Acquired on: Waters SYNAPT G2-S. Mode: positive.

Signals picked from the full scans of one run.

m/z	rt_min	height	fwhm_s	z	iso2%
682.513	10.63	7.4e2	7	1	-
915.749	10.63	6.2e2	6	-	-
240.231	10.63	4.8e2	11	-	-
911.659	10.65	9.8e2	4	1	-
684.570	10.65	7.1e2	13	-	-
831.584	10.65	6.7e2	9	-	-
814.576	10.65	4.2e2	6	-	-
618.566	10.65	4.2e2	11	-	-
964.715	10.67	2.2e3	4	-	-
596.509	10.67	1.9e3	4	-	-
771.551	10.67	3.9e2	8	-	-
552.484	10.69	1.8e3	4	-	-
508.459	10.69	1.1e3	3	-	-
491.431	10.69	6.9e2	5	-	-
908.704	10.69	4.8e2	51	1	-
635.488	10.70	3.5e3	9	2	-
803.528	10.70	2.7e3	7	1	-
471.288	10.70	1.4e3	14	-	-
447.404	10.70	1.4e3	4	-	-
787.554	10.70	1.3e3	9	1	-
733.511	10.70	6.3e2	18	-	-
308.209	10.70	5.2e2	14	-	-
455.313	10.72	1.5e3	16	1	-
471.323	10.72	8.3e2	5	-	-
727.541	10.72	5.4e2	46	-	-
759.501	10.74	3.2e3	7	1	18
455.349	10.74	9.8e2	6	-	-
908.792	10.75	1.5e3	37	-	-
743.526	10.75	1.4e3	12	1	-
705.507	10.75	9.1e2	23	-	-
770.562	10.75	6.9e2	89	-	-
721.544	10.75	6.1e2	9	1	-
472.288	10.75	4.4e2	18	-	-
638.397	10.75	4.1e2	7	-	-
699.502	10.78	1.9e3	8	-	-
698.594	10.78	6.1e2	26	1	-
820.654	10.78	5.5e2	16	-	-
614.484	10.78	4.8e2	28	-	-
815.594	10.78	3.8e2	16	-	-
931.727	10.80	9.4e2	59	-	-
313.273	10.80	4.5e2	30	-	-
649.410	10.80	3.8e2	12	-	-
719.521	10.82	8.9e2	16	-	-
670.560	10.82	6.2e2	21	-	-
173.079	10.82	4.4e2	13	-	-
626.660	10.82	4.0e2	14	-	-
423.220	10.82	4.0e2	45	-	-
694.545	10.83	6.1e3	9	1	9
715.476	10.83	3.6e3	9	1	13
655.476	10.83	2.0e3	10	1	-
621.448	10.83	1.2e3	22	-	-
700.507	10.83	1.0e3	9	-	-
489.286	10.83	8.0e2	28	-	-
675.521	10.83	7.1e2	16	-	-
453.442	10.83	5.7e2	8	-	-
228.204	10.83	5.2e2	12	-	-
996.752	10.83	4.2e2	15	-	-
146.981	10.83	4.0e2	20	-	-
910.803	10.83	3.8e2	13	-	-
677.439	10.85	1.9e3	4	1	-
661.465	10.85	9.7e2	4	-	-
514.535	10.85	8.8e2	5	1	-
605.476	10.85	8.0e2	16	-	-
700.572	10.85	6.5e2	17	-	-
687.481	10.85	6.2e2	7	-	-
656.474	10.85	6.0e2	7	-	-
675.515	10.85	5.8e2	14	-	-
692.492	10.85	4.3e2	23	-	-
363.309	10.85	3.9e2	11	-	-
671.449	10.87	2.2e3	9	1	-
650.520	10.87	1.8e3	10	1	-
703.451	10.87	1.0e3	6	1	-
733.523	10.87	7.6e2	8	-	-
505.446	10.87	5.8e2	5	-	-
672.539	10.87	4.5e2	12	-	-
709.414	10.87	4.0e2	67	-	-
439.380	10.89	4.2e2	11	-	-
527.431	10.89	4.1e2	10	-	-
627.420	10.89	4.1e2	12	-	-
600.519	10.90	6.6e2	20	-	-
606.493	10.90	4.9e2	14	-	-
731.520	10.90	4.7e2	27	-	-
584.616	10.90	4.2e2	8	-	-
611.450	10.92	8.4e2	9	1	-
720.523	10.92	5.8e2	14	-	-
628.425	10.94	4.8e2	15	-	-
706.507	10.95	6.5e2	7	-	-
605.390	10.95	5.1e2	16	-	-
777.541	10.95	4.8e2	53	-	-
199.181	10.95	4.8e2	34	-	-
512.381	10.95	4.6e2	29	-	-
700.529	10.95	4.3e2	12	-	-
746.549	10.95	4.1e2	12	-	-
658.510	10.95	3.9e2	18	-	-
627.429	10.97	5.3e2	17	-	-
622.445	10.97	4.5e2	8	-	-
664.509	10.99	2.9e3	11	2	-
748.552	10.99	6.0e2	27	-	-
796.614	11.01	3.3e3	5	1	-
733.566	11.01	5.6e2	11	-	-
282.279	11.01	4.5e2	10	-	-
964.764	11.01	4.0e2	25	-	-
559.516	11.02	8.1e2	8	1	-
920.739	11.02	7.9e2	22	1	-
537.538	11.02	6.4e2	10	-	-
712.649	11.02	4.5e2	9	-	-
626.662	11.02	4.5e2	11	-	-
990.779	11.02	4.0e2	22	-	-
485.303	11.05	7.2e3	16	1	15
469.329	11.05	6.6e3	13	1	-
696.650	11.05	1.8e3	16	1	-
682.509	11.05	7.6e2	32	-	-
671.451	11.05	5.0e2	14	-	-
952.728	11.05	4.4e2	23	-	-
596.426	11.05	4.0e2	10	-	-
556.442	11.05	3.9e2	55	-	-
868.635	11.05	3.8e2	15	1	-
715.483	11.05	3.8e2	7	-	-
506.317	11.07	9.3e2	21	1	-
789.606	11.07	4.8e2	10	-	-
914.683	11.07	4.7e2	25	-	-
677.511	11.07	4.3e2	56	-	-
383.316	11.09	3.1e3	8	1	-
728.602	11.09	4.1e2	24	-	-
577.443	11.10	4.7e3	9	1	11
572.488	11.10	4.0e3	9	1	-
752.588	11.10	3.2e3	4	-	-
701.526	11.10	4.9e2	39	1	-
447.346	11.12	8.1e2	16	-	-
677.473	11.12	5.6e2	22	-	-
915.672	11.12	4.1e2	5	1	-
511.359	11.12	3.8e2	13	-	-
708.508	11.14	8.0e2	4	-	-
645.466	11.14	6.5e2	8	-	-
689.529	11.14	4.9e2	45	-	-
621.452	11.15	4.8e2	43	-	-
607.391	11.17	2.0e3	7	1	-
439.196	11.17	1.1e3	11	-	-
709.515	11.17	7.3e2	7	-	-
694.496	11.17	5.7e2	6	-	-
327.080	11.17	4.7e2	10	-	-
809.571	11.17	4.4e2	18	-	-
1147.754	11.17	4.1e2	6	1	82
731.492	11.19	4.0e3	7	1	-
708.562	11.19	3.2e3	4	-	-
721.506	11.19	1.7e3	7	1	24
495.266	11.19	1.6e3	6	1	-
736.542	11.19	9.3e2	7	1	-
577.337	11.19	8.7e2	32	1	-
680.481	11.19	8.3e2	8	-	-
946.750	11.19	4.6e2	20	-	-
579.662	11.19	4.4e2	27	-	-
964.768	11.19	3.9e2	21	-	-
773.569	11.19	3.8e2	32	-	-
448.377	11.21	1.1e3	4	-	-
551.330	11.21	1.1e3	9	1	-
708.513	11.21	8.3e2	5	-	-
464.349	11.21	8.1e2	4	-	-
794.599	11.21	4.2e2	17	-	-
692.496	11.21	4.0e2	38	-	-
826.620	11.22	9.2e2	18	-	-
726.532	11.22	7.7e2	19	-	-
449.359	11.24	6.7e2	4	-	-
215.126	11.26	5.0e2	50	-	-
175.133	11.26	3.9e2	10	-	-
489.287	11.27	8.2e2	36	-	-
761.563	11.27	4.7e2	9	-	-
759.565	11.27	4.5e2	11	-	-
712.646	11.27	4.5e2	47	-	-
809.561	11.27	4.2e2	7	-	-
664.535	11.29	2.1e3	6	-	-
578.660	11.29	9.6e2	20	-	-
913.752	11.29	9.3e2	11	-	-
466.534	11.29	8.7e2	6	-	-
849.602	11.29	5.3e2	18	-	-
871.655	11.29	5.2e2	12	-	-
594.363	11.29	3.8e2	8	-	-
556.405	11.32	1.3e3	109	-	-
931.726	11.32	8.4e2	57	-	-
733.523	11.32	5.8e2	15	-	-
488.394	11.32	5.5e2	18	-	-
527.246	11.32	5.1e2	17	-	-
910.715	11.32	4.8e2	21	-	-
734.574	11.32	4.5e2	26	-	-
647.470	11.32	4.3e2	9	-	-
423.220	11.32	4.1e2	42	-	-
693.531	11.34	2.5e3	11	2	-
664.460	11.34	5.6e2	12	-	-
482.405	11.34	4.4e2	50	-	-
640.587	11.34	4.3e2	41	-	-
667.644	11.34	4.2e2	20	-	-
627.431	11.34	4.0e2	22	-	-
672.540	11.34	3.8e2	14	-	-
719.514	11.35	6.4e2	7	-	-
826.634	11.35	4.9e2	15	-	-
149.024	11.35	4.3e2	29	-	-
915.672	11.37	5.0e2	12	-	-
712.610	11.37	4.6e2	27	-	-
770.553	11.37	4.6e2	11	-	-
686.556	11.37	4.6e2	9	-	-
866.690	11.37	3.9e2	30	-	-
668.619	11.39	4.7e3	14	1	14
929.720	11.39	2.2e3	58	1	-
601.435	11.39	6.8e2	62	-	-
401.238	11.41	1.1e3	249	-	-
745.539	11.41	8.0e2	9	1	-
499.318	11.41	7.7e2	13	-	-
550.417	11.41	5.0e2	29	-	-
600.469	11.41	4.4e2	15	-	-
599.413	11.41	4.0e2	15	-	-
620.509	11.42	1.5e3	4	1	-
732.511	11.42	1.3e3	47	-	-
483.345	11.42	5.6e2	22	-	-
820.566	11.42	3.9e2	30	-	-
335.126	11.42	3.8e2	12	-	-
689.486	11.44	6.9e2	23	-	-
666.638	11.44	6.2e2	15	-	-
379.194	11.44	5.5e2	33	-	-
694.633	11.44	5.5e2	44	-	-
447.325	11.44	4.5e2	5	-	-
431.350	11.46	5.0e2	9	-	-
492.382	11.46	4.9e2	6	-	-
405.333	11.46	4.4e2	5	-	-
511.361	11.46	4.0e2	5	-	-
790.596	11.46	3.8e2	7	-	-
719.525	11.47	8.0e2	12	-	-
705.510	11.47	5.7e2	13	-	-
476.407	11.47	4.4e2	4	-	-
729.561	11.47	3.9e2	43	-	-
717.563	11.47	3.8e2	30	-	-
771.560	11.49	6.2e2	26	-	-
733.558	11.49	5.3e2	10	-	-
724.612	11.49	4.2e2	11	-	-
731.525	11.51	5.9e2	25	-	-
435.198	11.51	5.3e2	25	-	-
761.566	11.53	6.0e2	35	-	-
788.596	11.53	6.0e2	5	1	-
745.529	11.53	5.1e2	9	-	-
638.610	11.54	1.3e3	14	1	-
740.638	11.54	4.7e2	24	-	-
947.760	11.54	4.3e2	13	-	-
506.187	11.54	4.2e2	87	-	-
788.587	11.54	3.8e2	12	-	-
1035.747	11.56	4.2e3	5	1	-
544.458	11.56	1.2e3	8	-	-
612.555	11.56	1.2e3	8	1	-
1038.759	11.56	5.7e2	8	-	-
664.454	11.56	3.8e2	7	-	-
813.601	11.59	5.5e2	34	1	73
792.670	11.59	5.5e2	7	-	-
714.583	11.59	4.7e2	23	1	-
181.115	11.59	4.6e2	32	-	-
855.659	11.59	4.1e2	10	-	-
468.388	11.59	3.8e2	27	-	-
638.559	11.61	6.0e2	9	-	-
756.637	11.61	5.7e2	12	1	-
551.502	11.61	4.5e2	40	-	-
759.554	11.61	3.8e2	16	1	-
761.575	11.62	7.5e2	19	-	-
814.583	11.62	6.9e2	14	1	-
726.536	11.62	6.6e2	26	1	-
994.735	11.62	4.9e2	4	-	-
702.537	11.62	4.6e2	32	-	-
743.618	11.62	4.5e2	52	-	-
738.561	11.62	4.3e2	10	-	-
715.546	11.62	4.0e2	16	-	-
920.739	11.62	3.9e2	28	-	-
762.568	11.64	5.5e2	53	-	-
748.556	11.64	5.0e2	32	-	-
545.461	11.64	4.6e2	49	-	-
952.727	11.64	4.4e2	28	-	-
337.105	11.64	4.2e2	32	-	-
787.585	11.66	6.7e2	13	-	-
689.474	11.66	6.6e2	9	-	-
946.758	11.66	4.8e2	25	-	-
950.715	11.67	6.9e2	10	-	-
742.619	11.67	5.9e2	16	-	-
483.220	11.67	5.4e2	40	-	-
714.589	11.67	4.8e2	26	-	-
709.413	11.67	4.8e2	30	-	-
792.579	11.67	4.7e2	4	-	-
914.678	11.67	4.6e2	71	-	-
313.187	11.67	4.2e2	33	-	-
325.212	11.67	3.8e2	60	-	-
395.168	11.69	9.0e2	59	-	-
731.521	11.69	4.3e2	31	-	-
777.544	11.69	3.8e2	10	-	-
733.583	11.71	5.6e2	8	-	-
876.707	11.71	5.2e2	19	-	-
747.590	11.71	4.4e2	11	-	-
810.627	11.71	4.0e2	12	-	-
722.551	11.73	2.2e3	11	2	-
733.572	11.73	9.5e2	21	-	-
770.569	11.73	6.6e2	5	-	-
723.551	11.73	6.3e2	12	-	-
747.563	11.74	6.2e2	18	-	-
908.697	11.74	6.2e2	24	1	-
794.598	11.74	5.2e2	21	-	-
816.595	11.74	4.8e2	6	-	-
822.666	11.74	4.3e2	9	-	-
951.715	11.74	4.3e2	20	-	-
489.291	11.76	6.3e2	3	-	-
728.603	11.76	4.2e2	33	-	-
913.748	11.78	7.9e2	30	-	-
870.651	11.78	7.8e2	50	-	-
734.582	11.78	5.4e2	12	-	-
368.425	11.78	4.4e2	90	-	-
809.571	11.79	1.1e3	13	1	-
793.597	11.79	8.6e2	16	-	-
906.690	11.79	7.1e2	16	1	-
876.717	11.79	6.0e2	20	-	-
788.637	11.79	5.9e2	13	-	-
766.603	11.79	4.6e2	10	-	-
627.431	11.79	4.3e2	10	-	-
902.730	11.79	4.0e2	28	1	-
494.355	11.79	3.9e2	26	-	-
556.443	11.79	3.8e2	28	-	-
301.075	11.81	4.0e2	68	-	-
594.368	11.83	6.0e2	40	-	-
442.301	11.83	5.9e2	76	-	-
931.733	11.83	4.4e2	12	-	-
351.099	11.83	4.3e2	28	-	-
686.553	11.83	4.3e2	23	-	-
830.632	11.83	3.9e2	9	-	-
692.493	11.86	9.5e2	11	1	-
862.667	11.86	7.6e2	10	1	78
351.142	11.86	5.9e2	60	-	-
836.647	11.86	4.7e2	15	-	-
273.167	11.86	4.5e2	69	-	-
664.517	11.86	4.0e2	10	-	-
696.577	11.86	4.0e2	24	-	-
724.611	11.86	4.0e2	10	-	-
593.598	11.86	3.8e2	20	-	-
577.335	11.87	8.5e2	139	-	-
675.515	11.87	7.7e2	19	-	-
734.535	11.87	7.2e2	13	1	-
862.657	11.87	6.3e2	17	1	-
486.306	11.87	4.1e2	37	-	-
670.560	11.89	8.1e2	11	1	-
906.679	11.89	5.3e2	14	-	-
733.522	11.89	4.6e2	18	-	-
816.584	11.89	4.1e2	10	1	-
870.659	11.91	5.3e2	14	-	-
195.123	11.91	4.5e2	80	-	-
691.490	11.93	1.8e3	15	-	-
828.693	11.93	3.9e2	12	-	-
647.486	11.94	4.8e2	13	-	-
468.390	11.94	4.7e2	17	-	-
631.556	11.94	4.0e2	7	-	-
638.395	11.94	3.9e2	13	-	-
818.638	11.96	9.3e2	10	1	-
957.752	11.96	6.7e2	17	-	-
217.105	11.96	5.5e2	56	-	-
789.600	11.96	5.3e2	26	-	-
663.457	11.98	1.3e3	7	1	-
706.505	11.98	9.2e2	18	-	-
732.516	11.98	8.5e2	5	-	-
819.631	11.98	5.4e2	16	-	-
839.288	11.98	4.5e2	82	-	-
775.611	11.98	4.0e2	16	-	-
915.686	11.98	4.0e2	18	-	-
733.580	11.99	8.0e2	6	-	-
726.534	11.99	7.2e2	8	-	-
827.632	11.99	5.4e2	23	-	-
702.530	11.99	5.1e2	9	-	-
690.530	11.99	3.8e2	21	-	-
542.566	12.01	7.7e2	6	-	-
815.602	12.01	6.2e2	6	-	-
818.630	12.01	5.0e2	14	-	-
764.561	12.01	4.9e2	27	-	-
816.595	12.01	4.7e2	9	-	-
717.499	12.01	4.6e2	12	-	-
658.512	12.01	4.4e2	32	-	-
379.197	12.01	4.2e2	9	-	-
811.584	12.03	5.6e2	31	-	-
817.630	12.03	4.0e2	10	-	-
776.535	12.05	7.2e2	15	1	-
778.639	12.05	4.8e2	17	-	-
401.238	12.06	9.5e2	12	-	-
783.601	12.06	6.4e2	28	-	-
621.452	12.06	5.7e2	33	1	-
747.561	12.06	5.5e2	8	-	-
734.543	12.06	4.9e2	12	-	-
774.606	12.06	4.3e2	22	-	-
751.571	12.08	1.4e3	15	2	-
696.597	12.08	4.7e2	10	-	-
614.481	12.08	3.8e2	25	-	-
664.512	12.10	5.3e2	37	-	-
715.481	12.10	4.7e2	16	-	-
429.240	12.13	1.4e3	32	-	-
814.580	12.13	7.2e2	7	1	64
665.387	12.13	6.8e2	25	-	-
759.589	12.13	5.9e2	16	-	-
379.194	12.13	5.1e2	69	-	-
818.620	12.13	4.9e2	10	-	-
914.749	12.13	4.8e2	36	-	-
703.441	12.13	4.7e2	8	-	-
941.779	12.13	4.0e2	33	-	-
733.509	12.14	5.7e2	48	-	-
551.371	12.14	5.2e2	4	-	-
